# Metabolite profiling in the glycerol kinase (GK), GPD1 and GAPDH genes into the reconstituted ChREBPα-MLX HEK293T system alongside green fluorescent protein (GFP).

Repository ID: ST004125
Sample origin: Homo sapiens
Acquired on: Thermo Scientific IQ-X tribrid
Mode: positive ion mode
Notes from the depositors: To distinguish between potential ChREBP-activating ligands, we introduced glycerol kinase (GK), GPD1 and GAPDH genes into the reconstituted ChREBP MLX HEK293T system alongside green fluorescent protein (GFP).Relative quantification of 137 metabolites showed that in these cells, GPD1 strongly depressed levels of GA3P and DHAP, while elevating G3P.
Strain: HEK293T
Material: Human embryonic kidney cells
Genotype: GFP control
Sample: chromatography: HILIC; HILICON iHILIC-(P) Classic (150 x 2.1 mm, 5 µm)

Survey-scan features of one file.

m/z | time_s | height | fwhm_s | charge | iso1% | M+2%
217.155 | 109 | 2.2e5 | 10 | - | - | -
246.134 | 109 | 2.2e5 | 12 | - | - | -
514.288 | 109 | 2.1e5 | 7 | - | - | -
87.044 | 109 | 1.9e5 | 6 | - | - | -
289.201 | 109 | 1.9e5 | 7 | - | - | -
119.086 | 109 | 1.8e5 | 16 | - | - | -
446.260 | 109 | 1.5e5 | 6 | - | - | -
191.143 | 109 | 1.3e5 | 13 | - | - | -
127.112 | 109 | 1.3e5 | 15 | - | - | -
334.223 | 109 | 1.2e5 | 10 | - | - | -
159.117 | 109 | 1.2e5 | 10 | - | - | -
137.133 | 109 | 9.7e4 | 10 | - | - | -
117.055 | 109 | 9.0e4 | 10 | - | - | -
259.154 | 110 | 6.1e5 | 9 | - | - | -
287.149 | 110 | 5.9e5 | 9 | - | - | -
201.112 | 110 | 5.8e5 | 6 | - | - | -
466.330 | 110 | 4.9e5 | 6 | - | - | -
101.060 | 110 | 4.0e5 | 13 | - | - | -
185.117 | 110 | 3.8e5 | 12 | - | - | -
332.164 | 110 | 3.2e5 | 9 | - | - | -
127.075 | 110 | 3.0e5 | 10 | - | - | -
331.176 | 110 | 2.9e5 | 6 | - | - | -
173.117 | 110 | 2.8e5 | 9 | - | - | -
187.097 | 110 | 2.5e5 | 13 | - | - | -
186.059 | 110 | 2.3e5 | 6 | - | - | -
362.218 | 110 | 2.3e5 | 12 | - | - | -
729.591 | 110 | 2.3e5 | 6 | - | - | -
231.159 | 110 | 2.2e5 | 6 | - | - | -
228.123 | 110 | 2.0e5 | 7 | - | - | -
317.196 | 110 | 1.8e5 | 9 | - | - | -
283.095 | 110 | 1.2e5 | 9 | - | - | -
253.165 | 110 | 1.1e5 | 9 | - | - | -
224.128 | 110 | 1.1e5 | 7 | - | - | -
236.128 | 110 | 8.9e4 | 7 | - | - | -
353.158 | 110 | 8.5e4 | 7 | - | - | -
162.058 | 112 | 6.6e5 | 6 | - | - | -
464.314 | 112 | 6.2e5 | 6 | - | - | -
167.070 | 112 | 3.2e5 | 13 | - | - | -
202.108 | 112 | 2.8e5 | 7 | - | - | -
385.245 | 112 | 2.3e5 | 9 | - | - | -
526.294 | 112 | 2.3e5 | 6 | - | - | -
97.101 | 112 | 1.6e5 | 9 | - | - | -
528.309 | 112 | 1.2e5 | 6 | - | - | -
218.103 | 112 | 9.4e4 | 7 | - | - | -
173.081 | 112 | 9.3e4 | 9 | - | - | -
318.155 | 112 | 9.1e4 | 7 | - | - | -
262.111 | 112 | 8.1e4 | 12 | - | - | -
141.055 | 112 | 8.0e4 | 7 | - | - | -
425.276 | 112 | 6.6e4 | 7 | - | - | -
675.544 | 113 | 6.7e5 | 6 | 1 | 35 | -
225.149 | 113 | 5.4e5 | 18 | - | - | -
117.091 | 113 | 5.3e5 | 6 | - | - | -
268.176 | 113 | 4.4e5 | 6 | - | - | -
261.170 | 113 | 4.3e5 | 7 | - | - | -
302.171 | 113 | 3.5e5 | 6 | - | - | -
402.234 | 113 | 3.1e5 | 6 | - | - | -
334.187 | 113 | 3.1e5 | 18 | - | - | -
259.170 | 113 | 2.9e5 | 7 | - | - | -
314.208 | 113 | 2.9e5 | 10 | - | - | -
689.560 | 113 | 2.5e5 | 6 | - | - | -
158.081 | 113 | 2.4e5 | 6 | - | - | -
232.118 | 113 | 1.9e5 | 9 | - | - | -
127.056 | 113 | 1.8e5 | 6 | - | - | -
278.196 | 113 | 1.8e5 | 9 | - | - | -
213.124 | 113 | 1.7e5 | 10 | - | - | -
345.191 | 113 | 1.3e5 | 9 | - | - | -
295.166 | 113 | 1.2e5 | 9 | - | - | -
274.176 | 113 | 1.2e5 | 10 | - | - | -
271.118 | 113 | 9.7e4 | 12 | - | - | -
305.196 | 113 | 7.3e4 | 9 | - | - | -
223.154 | 115 | 4.6e5 | 6 | - | - | -
476.307 | 115 | 4.4e5 | 6 | - | - | -
419.193 | 115 | 4.1e5 | 7 | - | - | -
163.112 | 115 | 3.8e5 | 9 | - | - | -
188.128 | 115 | 3.2e5 | 10 | - | - | -
156.138 | 115 | 3.2e5 | 6 | - | - | -
171.065 | 115 | 1.9e5 | 6 | - | - | -
131.070 | 115 | 1.4e5 | 21 | - | - | -
536.408 | 115 | 1.3e5 | 9 | - | - | -
200.128 | 115 | 1.1e5 | 7 | - | - | -
303.217 | 115 | 9.3e4 | 9 | - | - | -
359.229 | 115 | 8.0e4 | 7 | - | - | -
206.085 | 115 | 7.4e4 | 7 | - | - | -
226.144 | 115 | 7.0e4 | 37 | - | - | -
210.113 | 115 | 6.6e4 | 24 | - | - | -
203.139 | 116 | 6.6e5 | 7 | - | - | -
202.086 | 116 | 4.8e5 | 6 | - | - | -
296.117 | 116 | 2.0e5 | 4 | - | - | -
279.144 | 116 | 1.6e5 | 9 | - | - | -
261.145 | 116 | 1.1e5 | 10 | - | - | -
239.106 | 116 | 1.1e5 | 9 | - | - | -
341.181 | 116 | 8.7e4 | 6 | - | - | -
104.053 | 116 | 7.3e4 | 7 | - | - | -
274.111 | 116 | 6.8e4 | 9 | - | - | -
263.139 | 118 | 6.2e5 | 12 | - | - | -
176.092 | 118 | 5.1e5 | 7 | - | - | -
144.066 | 118 | 3.7e5 | 6 | - | - | -
426.359 | 118 | 3.2e5 | 6 | - | - | -
198.113 | 118 | 2.2e5 | 9 | - | - | -
150.058 | 118 | 2.1e5 | 6 | - | - | -
